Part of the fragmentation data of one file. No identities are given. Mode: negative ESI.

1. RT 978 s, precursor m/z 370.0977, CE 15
(370.0971 | 100)
(280.0834 | 1)
(113.0241 | 1)
(325.0705 | 1)
(326.0887 | 1)
(234.9120 | 1)
(302.0652 | 1)
(290.1406 | 1)

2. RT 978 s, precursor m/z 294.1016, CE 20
(294.1014 | 100)
(164.9266 | 2)
(227.1285 | 1)
(124.0065 | 1)

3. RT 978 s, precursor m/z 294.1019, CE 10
(294.1016 | 100)
(164.9269 | 1)

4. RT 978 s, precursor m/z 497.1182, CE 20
(215.0167 | 100)
(429.1301 | 57)
(154.9954 | 42)
(193.0347 | 38)
(386.1242 | 29)
(408.1062 | 26)
(451.1120 | 12)
(430.1336 | 7)
(153.0162 | 7)
(113.0236 | 6)
(133.0134 | 5)
(175.0240 | 4)
(409.1090 | 3)
(216.0201 | 3)
(387.1273 | 2)
(96.9591 | 2)
(72.9923 | 2)
(429.2113 | 1)
(194.0379 | 1)
(214.0087 | 1)

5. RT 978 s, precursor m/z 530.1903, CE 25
(530.1891 | 100)
(96.9600 | 13)
(409.1690 | 7)
(354.1019 | 5)
(113.0242 | 4)
(175.0243 | 2)
(120.0121 | 1)
(451.1248 | 1)
(438.0591 | 1)
(174.9556 | 1)

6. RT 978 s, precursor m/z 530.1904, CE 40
(96.9600 | 100)
(530.1893 | 14)
(409.1693 | 14)
(120.0124 | 7)
(443.1570 | 5)
(113.0243 | 3)
(354.1025 | 2)
(85.0293 | 2)
(274.1453 | 1)
(75.0085 | 1)
(71.0136 | 1)

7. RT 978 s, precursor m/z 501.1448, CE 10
(501.1437 | 100)
(175.0243 | 4)
(438.1531 | 2)
(113.0237 | 2)
(269.1505 | 1)
(455.0288 | 1)

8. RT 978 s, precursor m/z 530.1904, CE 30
(530.1891 | 100)
(96.9600 | 54)
(409.1692 | 22)
(354.1019 | 7)
(120.0124 | 6)
(113.0242 | 5)
(443.1568 | 4)
(175.0245 | 2)
(174.9555 | 1)
(269.1505 | 1)
(438.0594 | 1)
(193.0349 | 1)

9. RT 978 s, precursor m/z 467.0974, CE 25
(353.1033 | 100)
(174.9560 | 9)
(113.0243 | 8)
(291.1209 | 7)
(399.1085 | 6)
(399.1668 | 4)
(175.0248 | 3)
(269.1508 | 2)
(335.0928 | 2)
(421.0918 | 2)
(193.0353 | 1)
(85.0292 | 1)

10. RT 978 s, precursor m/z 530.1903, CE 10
(530.1892 | 100)
(484.0644 | 2)

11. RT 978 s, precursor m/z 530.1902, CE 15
(530.1891 | 100)
(354.1014 | 1)
(484.0640 | 1)
(394.9480 | 1)

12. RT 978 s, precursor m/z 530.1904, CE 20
(530.1892 | 100)
(354.1018 | 3)
(96.9598 | 2)
(409.1693 | 2)
(113.0239 | 1)
(175.0243 | 1)
(484.0652 | 1)

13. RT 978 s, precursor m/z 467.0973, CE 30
(353.1033 | 100)
(335.0928 | 11)
(174.9560 | 9)
(113.0243 | 8)
(291.1214 | 8)
(399.1669 | 3)
(85.0293 | 2)
(146.9609 | 2)
(269.1508 | 2)
(175.0248 | 2)
(211.9876 | 2)
(71.0134 | 1)
(193.0351 | 1)
(75.0084 | 1)
(59.0135 | 1)
(291.0884 | 1)

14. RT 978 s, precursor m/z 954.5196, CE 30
(399.2342 | 100)
(429.2448 | 70)
(411.2343 | 25)
(400.2374 | 17)
(430.2478 | 14)
(173.1021 | 14)
(459.2553 | 12)
(441.2438 | 10)
(297.1913 | 9)
(629.8538 | 5)
(412.2375 | 5)
(131.0801 | 5)
(380.1921 | 5)
(552.3252 | 4)
(187.0813 | 4)
(440.2609 | 4)
(630.3557 | 4)
(707.3830 | 3)
(381.2237 | 3)
(678.3621 | 3)
(96.0066 | 2)
(217.0919 | 2)

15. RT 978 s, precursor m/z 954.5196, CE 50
(131.0801 | 100)
(187.0813 | 85)
(399.2343 | 83)
(228.1695 | 67)
(193.1322 | 64)
(285.1911 | 60)
(173.1019 | 51)
(267.1804 | 40)
(169.0706 | 36)
(130.0596 | 34)
(396.2711 | 33)
(254.1487 | 32)
(297.1911 | 29)
(440.2610 | 29)
(113.0331 | 26)
(354.2491 | 25)
(96.0065 | 22)
(510.3027 | 19)
(283.1752 | 18)
(209.0906 | 18)
(398.2391 | 18)
(380.1917 | 17)

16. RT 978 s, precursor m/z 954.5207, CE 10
(954.5189 | 100)
(955.0201 | 98)

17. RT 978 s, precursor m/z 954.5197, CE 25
(429.2448 | 100)
(399.2342 | 51)
(459.2554 | 40)
(411.2343 | 17)
(430.2479 | 16)
(441.2447 | 13)
(173.1020 | 13)
(400.2370 | 8)
(460.2586 | 7)
(932.5047 | 7)
(933.0083 | 6)
(954.5176 | 5)
(918.0031 | 3)
(412.2382 | 3)
(917.5011 | 3)
(297.1913 | 3)
(933.5101 | 3)
(442.2476 | 3)
(629.8546 | 2)
(161.0541 | 2)
(380.1923 | 2)
(678.8644 | 1)

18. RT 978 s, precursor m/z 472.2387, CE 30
(385.2057 | 100)
(472.2377 | 22)
(113.0243 | 18)
(269.1509 | 15)
(351.2179 | 12)
(120.0124 | 10)
(85.0292 | 4)
(175.0248 | 4)
(193.0351 | 3)
(454.1780 | 3)
(59.0135 | 2)
(427.0265 | 2)
(229.1442 | 2)
(386.2093 | 2)
(71.0134 | 2)
(174.9557 | 2)
(359.0474 | 2)
(72.9928 | 2)
(333.2073 | 2)
(235.1341 | 1)
(315.1970 | 1)
(343.0751 | 1)

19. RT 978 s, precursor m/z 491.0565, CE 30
(423.0685 | 100)
(445.0502 | 34)
(113.0233 | 21)
(424.0716 | 17)
(135.0440 | 16)
(212.9854 | 14)
(343.1115 | 9)
(215.0011 | 9)
(181.0794 | 8)
(200.9852 | 8)
(216.9635 | 7)
(85.0281 | 5)
(446.0534 | 5)
(175.0234 | 5)
(250.9443 | 4)
(315.1217 | 4)
(411.0626 | 4)
(264.9777 | 3)
(395.0729 | 3)
(377.0627 | 3)
(297.0545 | 3)
(112.9842 | 3)

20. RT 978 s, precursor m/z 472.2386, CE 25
(385.2056 | 100)
(472.2374 | 89)
(113.0243 | 25)
(269.1508 | 23)
(120.0122 | 11)
(351.2177 | 10)
(175.0247 | 9)
(193.0354 | 7)
(85.0293 | 4)
(337.1380 | 4)
(427.0266 | 4)
(359.0471 | 3)
(297.1709 | 3)
(229.1446 | 3)
(405.1768 | 3)
(95.0136 | 3)
(114.0276 | 2)
(268.8865 | 2)
(454.1765 | 2)
(174.9560 | 1)
(103.0033 | 1)
(59.0136 | 1)

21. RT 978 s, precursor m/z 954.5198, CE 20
(429.2449 | 100)
(459.2555 | 91)
(954.5185 | 65)
(399.2341 | 26)
(430.2479 | 17)
(933.0061 | 17)
(460.2588 | 17)
(932.5047 | 16)
(173.1021 | 14)
(441.2451 | 11)
(933.5083 | 9)
(411.2345 | 9)
(940.0145 | 7)
(945.5135 | 5)
(946.0132 | 5)
(400.2382 | 4)
(939.5124 | 3)
(940.5175 | 1)
(442.2478 | 1)
(934.0073 | 1)
(161.0543 | 1)
(461.2615 | 1)

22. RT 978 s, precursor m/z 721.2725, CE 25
(269.1509 | 100)
(193.0355 | 11)
(145.0618 | 5)
(251.1404 | 4)
(386.1250 | 3)
(429.1309 | 3)
(127.0512 | 2)
(215.0174 | 2)
(270.1544 | 2)
(154.9962 | 1)

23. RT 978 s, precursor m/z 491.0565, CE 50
(135.0440 | 100)
(181.0794 | 78)
(212.9854 | 31)
(133.0283 | 19)
(85.0283 | 17)
(107.0491 | 17)
(219.1132 | 14)
(113.0232 | 14)
(217.0970 | 13)
(137.0053 | 10)
(215.0011 | 9)
(71.0123 | 8)
(162.0310 | 8)
(121.0282 | 8)
(79.9558 | 8)
(75.0074 | 7)
(123.0438 | 7)
(59.0123 | 7)
(241.1226 | 6)
(72.9916 | 6)
(80.9638 | 6)
(87.0074 | 5)

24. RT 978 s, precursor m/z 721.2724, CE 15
(269.1510 | 100)
(429.1308 | 5)
(270.1545 | 2)
(721.2712 | 2)

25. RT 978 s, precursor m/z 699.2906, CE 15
(429.1308 | 100)
(269.1510 | 20)
(386.1250 | 9)
(193.0356 | 7)
(428.1189 | 1)

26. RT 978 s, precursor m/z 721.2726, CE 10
(269.1509 | 100)
(721.2703 | 16)
(429.1307 | 4)
(270.1547 | 2)

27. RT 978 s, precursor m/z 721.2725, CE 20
(269.1510 | 100)
(429.1308 | 5)
(193.0355 | 3)
(386.1250 | 2)
(270.1545 | 2)
(215.0174 | 2)
(251.1404 | 1)

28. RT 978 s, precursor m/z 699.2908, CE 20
(429.1308 | 100)
(193.0355 | 60)
(386.1250 | 40)
(269.1510 | 34)
(113.0242 | 4)
(175.0249 | 3)
(428.1187 | 1)
(59.0137 | 1)
(131.0349 | 1)

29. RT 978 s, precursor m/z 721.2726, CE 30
(269.1510 | 100)
(193.0355 | 19)
(145.0618 | 18)
(251.1404 | 10)
(127.0512 | 10)
(207.1504 | 5)
(113.0243 | 4)
(154.9962 | 3)
(225.1610 | 3)
(270.1547 | 2)
(386.1248 | 2)
(215.0175 | 2)
(72.9930 | 2)
(59.0137 | 1)
(128.0352 | 1)
(131.0349 | 1)
(175.0249 | 1)
(429.1317 | 1)
(271.1565 | 1)

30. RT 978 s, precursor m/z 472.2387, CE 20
(472.2375 | 100)
(385.2056 | 17)
(269.1509 | 10)
(113.0243 | 8)
(337.1382 | 7)
(175.0245 | 5)
(193.0350 | 3)
(120.0119 | 3)
(405.1766 | 2)
(112.9851 | 2)
(426.0818 | 2)
(359.0463 | 2)
(297.1707 | 2)
(351.2173 | 2)
(427.0266 | 2)
(445.0380 | 2)
(297.1320 | 1)
(359.1206 | 1)
(229.1445 | 1)
(174.9556 | 1)
(279.8940 | 1)
(278.9149 | 1)

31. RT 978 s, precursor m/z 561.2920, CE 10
(561.2908 | 100)
(269.1507 | 11)

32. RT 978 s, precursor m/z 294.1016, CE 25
(294.1014 | 100)
(124.0067 | 2)
(164.9267 | 2)
(101.0236 | 1)
(126.9041 | 1)

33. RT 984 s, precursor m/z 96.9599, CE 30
(96.9599 | 100)
(79.9571 | 16)
(78.9588 | 10)

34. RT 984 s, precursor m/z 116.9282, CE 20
(116.9282 | 100)
(99.9255 | 10)
(73.0291 | 1)

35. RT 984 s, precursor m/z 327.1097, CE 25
(269.1505 | 100)
(145.0614 | 18)
(251.1399 | 10)
(127.0508 | 9)
(270.1541 | 6)
(207.1500 | 4)
(225.1606 | 3)
(327.1086 | 2)
(162.8384 | 2)
(128.0346 | 1)
(79.9568 | 1)
(80.9646 | 1)
(247.0866 | 1)
(247.0982 | 1)

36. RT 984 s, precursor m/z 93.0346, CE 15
(93.0345 | 100)
(90.9042 | 1)

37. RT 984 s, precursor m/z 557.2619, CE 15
(557.2605 | 100)

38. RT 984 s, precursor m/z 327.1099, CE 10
(327.1094 | 100)
(269.1508 | 27)
(162.0228 | 2)
(270.1546 | 1)
(190.9282 | 1)

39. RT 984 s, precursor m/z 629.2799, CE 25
(269.1509 | 100)
(359.1203 | 12)
(313.1152 | 11)
(359.0466 | 10)
(561.2909 | 9)
(337.1386 | 6)
(113.0242 | 2)
(183.1025 | 2)
(251.1402 | 2)
(175.0245 | 1)
(217.9314 | 1)
(223.0073 | 1)
(145.0616 | 1)

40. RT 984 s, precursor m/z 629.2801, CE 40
(269.1509 | 100)
(145.0617 | 35)
(313.1152 | 31)
(127.0512 | 20)
(251.1403 | 13)
(207.1503 | 11)
(217.9312 | 6)
(225.1609 | 5)
(341.0362 | 3)
(183.1026 | 3)
(113.0242 | 3)
(128.0351 | 2)
(140.1077 | 2)
(359.1207 | 2)
(339.1147 | 1)
(85.0292 | 1)
(359.0465 | 1)
(101.0717 | 1)

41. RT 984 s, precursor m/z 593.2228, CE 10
(593.2222 | 100)
(525.2345 | 3)
(417.1888 | 1)

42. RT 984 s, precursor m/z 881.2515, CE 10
(429.1301 | 100)
(881.2503 | 9)
(430.1333 | 7)
(386.1247 | 2)
(193.0347 | 1)

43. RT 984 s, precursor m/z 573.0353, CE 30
(275.0222 | 100)
(195.0651 | 8)
(276.0255 | 7)
(297.0041 | 7)
(351.0562 | 3)
(193.0344 | 3)
(113.0231 | 2)
(223.0600 | 2)
(264.0918 | 2)
(79.9558 | 1)
(358.9751 | 1)

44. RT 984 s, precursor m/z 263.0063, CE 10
(263.0054 | 100)
(145.0617 | 2)
(199.0506 | 2)
(148.9185 | 1)
(219.1024 | 1)
(135.0450 | 1)
(194.9240 | 1)
(175.1127 | 1)
(218.9862 | 1)
(183.0482 | 1)
(172.9402 | 1)

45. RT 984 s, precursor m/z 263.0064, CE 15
(263.0056 | 100)
(135.0451 | 11)
(145.0618 | 7)
(183.0485 | 4)
(199.0507 | 3)
(219.1019 | 2)
(175.1127 | 2)
(126.9527 | 1)
(148.9186 | 1)
(172.9404 | 1)
(219.1390 | 1)
(216.0100 | 1)
(120.0121 | 1)
(219.0664 | 1)
(79.9571 | 1)
(80.9649 | 1)
(188.1007 | 1)

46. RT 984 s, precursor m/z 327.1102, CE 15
(269.1510 | 100)
(327.1095 | 54)
(281.0712 | 2)
(162.0229 | 1)
(251.1403 | 1)
(270.1546 | 1)
(247.0976 | 1)

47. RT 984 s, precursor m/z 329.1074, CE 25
(269.1509 | 100)
(145.0617 | 17)
(251.1403 | 9)
(127.0511 | 9)
(271.1566 | 5)
(207.1503 | 4)
(329.1044 | 3)
(225.1609 | 3)
(198.9363 | 2)
(209.0794 | 1)
(249.0773 | 1)
(128.0351 | 1)
(285.1135 | 1)
(269.0828 | 1)
(146.9232 | 1)

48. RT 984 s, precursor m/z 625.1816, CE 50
(142.9646 | 100)
(471.1689 | 63)
(417.1585 | 57)
(449.1486 | 51)
(170.9595 | 39)
(168.9802 | 37)
(196.9752 | 36)
(399.1117 | 36)
(319.1902 | 34)
(435.1684 | 23)
(156.9803 | 21)
(401.1269 | 20)
(463.1637 | 19)
(118.9645 | 18)
(174.9543 | 18)
(419.1377 | 16)
(258.9761 | 15)
(447.1689 | 14)
(373.1315 | 13)
(216.9647 | 12)
(421.1531 | 12)
(429.1585 | 11)

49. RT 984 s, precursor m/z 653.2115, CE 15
(361.0698 | 100)
(653.2099 | 80)
(269.1508 | 18)
(383.1330 | 16)
(383.0525 | 4)
(193.0350 | 3)
(383.1711 | 3)

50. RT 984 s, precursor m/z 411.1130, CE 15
(411.1113 | 100)
(113.0242 | 3)
(343.0747 | 2)
(343.1396 | 2)
(175.0247 | 2)
(269.1505 | 1)
(235.0968 | 1)
(193.0351 | 1)

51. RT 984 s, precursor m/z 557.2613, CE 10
(557.2602 | 100)

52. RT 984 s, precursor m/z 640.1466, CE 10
(594.1401 | 100)
(595.1434 | 21)
(640.1442 | 6)

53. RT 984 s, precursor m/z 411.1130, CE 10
(411.1111 | 100)
(175.0247 | 2)
(343.0752 | 1)
(113.0240 | 1)
(343.1395 | 1)
(365.0745 | 1)

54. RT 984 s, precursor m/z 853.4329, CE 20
(269.1508 | 100)
(561.2908 | 63)
(313.1152 | 6)
(583.2729 | 3)

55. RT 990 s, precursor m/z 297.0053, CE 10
(297.0050 | 100)
(297.1703 | 2)
(296.0955 | 1)
(297.0981 | 1)
(297.2436 | 1)
(297.1314 | 1)

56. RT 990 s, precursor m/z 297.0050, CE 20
(297.0048 | 100)
(237.9914 | 2)
(79.9566 | 2)
(167.0530 | 1)
(217.0479 | 1)
(241.0150 | 1)
(149.0602 | 1)
(166.9238 | 1)
(80.9645 | 1)
(253.0156 | 1)
(113.0236 | 1)

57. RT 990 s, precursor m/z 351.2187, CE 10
(351.2179 | 100)
(351.0863 | 4)
(351.1094 | 1)

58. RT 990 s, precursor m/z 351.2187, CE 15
(351.2179 | 100)
(351.0863 | 3)

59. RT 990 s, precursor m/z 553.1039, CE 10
(553.1028 | 100)
(377.0704 | 16)
(473.1454 | 8)
(269.1506 | 3)
(377.0348 | 1)

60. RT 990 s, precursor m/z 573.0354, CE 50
(195.0651 | 100)
(275.0221 | 32)
(79.9561 | 25)
(136.0517 | 8)
(196.0685 | 7)
(59.0125 | 6)
(297.0042 | 5)
(151.0752 | 5)
(80.9638 | 4)
(264.0916 | 4)
(223.0599 | 3)
(113.0230 | 3)
(85.0280 | 3)
(71.0123 | 2)
(135.0437 | 2)
(208.0361 | 2)
(123.0436 | 2)
(72.9915 | 2)
(276.0252 | 2)
(149.0593 | 2)
(209.0810 | 1)
(96.9584 | 1)

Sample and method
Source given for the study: Homo sapiens
Dataset: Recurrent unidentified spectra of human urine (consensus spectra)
